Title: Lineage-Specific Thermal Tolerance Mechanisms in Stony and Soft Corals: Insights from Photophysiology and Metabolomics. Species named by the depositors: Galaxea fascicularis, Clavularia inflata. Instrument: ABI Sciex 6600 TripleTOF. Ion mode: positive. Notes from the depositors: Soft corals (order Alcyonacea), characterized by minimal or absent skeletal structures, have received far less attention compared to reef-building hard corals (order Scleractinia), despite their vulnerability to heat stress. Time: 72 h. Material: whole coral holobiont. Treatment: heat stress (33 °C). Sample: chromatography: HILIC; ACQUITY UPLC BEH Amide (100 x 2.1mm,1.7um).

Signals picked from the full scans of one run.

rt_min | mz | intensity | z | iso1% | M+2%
2.77 | 448.342 | 8.0e6 | 1 | 26 | -
2.77 | 676.490 | 5.0e6 | 1 | 43 | -
2.77 | 234.041 | 3.9e6 | - | - | -
2.77 | 459.311 | 1.4e6 | - | - | -
2.77 | 154.980 | 1.4e6 | - | - | -
2.77 | 275.055 | 1.2e6 | - | - | -
2.77 | 550.351 | 1.2e6 | - | - | -
2.77 | 118.086 | 1.0e6 | - | - | -
2.77 | 211.148 | 1.0e6 | - | - | -
2.77 | 165.088 | 8.1e5 | - | - | -
2.78 | 476.374 | 5.0e6 | - | - | -
2.78 | 548.335 | 1.2e6 | - | - | -
2.78 | 339.264 | 1.1e6 | - | - | -
2.78 | 172.170 | 9.6e5 | - | - | -
2.78 | 194.154 | 8.5e5 | - | - | -
2.79 | 519.314 | 1.1e7 | 1 | 31 | -
2.79 | 472.343 | 9.3e6 | 1 | 32 | -
2.79 | 299.201 | 8.1e6 | - | - | -
2.79 | 188.128 | 4.0e6 | - | - | -
2.79 | 279.174 | 3.6e6 | - | - | -
2.79 | 553.332 | 1.9e6 | - | - | -
2.79 | 253.195 | 1.7e6 | - | - | -
2.79 | 281.190 | 1.4e6 | - | - | -
2.79 | 94.065 | 1.2e6 | - | - | -
2.79 | 376.248 | 1.0e6 | - | - | -
2.79 | 662.474 | 9.4e5 | - | - | -
2.79 | 407.189 | 8.2e5 | - | - | -
2.80 | 198.079 | 8.9e6 | - | - | -
2.80 | 608.429 | 3.1e6 | - | - | -
2.80 | 820.666 | 1.9e6 | 1 | 57 | -
2.80 | 766.617 | 1.5e6 | 1 | 46 | -
2.80 | 474.359 | 1.5e6 | - | - | -
2.80 | 73.076 | 1.1e6 | - | - | -
2.80 | 464.265 | 1.0e6 | - | - | -
2.81 | 113.035 | 3.6e6 | - | - | -
2.81 | 806.651 | 2.2e6 | 1 | 54 | -
2.81 | 298.119 | 1.1e6 | - | - | -
2.81 | 653.204 | 1.0e6 | - | - | -
2.82 | 792.635 | 8.4e6 | 1 | 57 | 19
2.82 | 226.134 | 6.4e6 | - | - | -
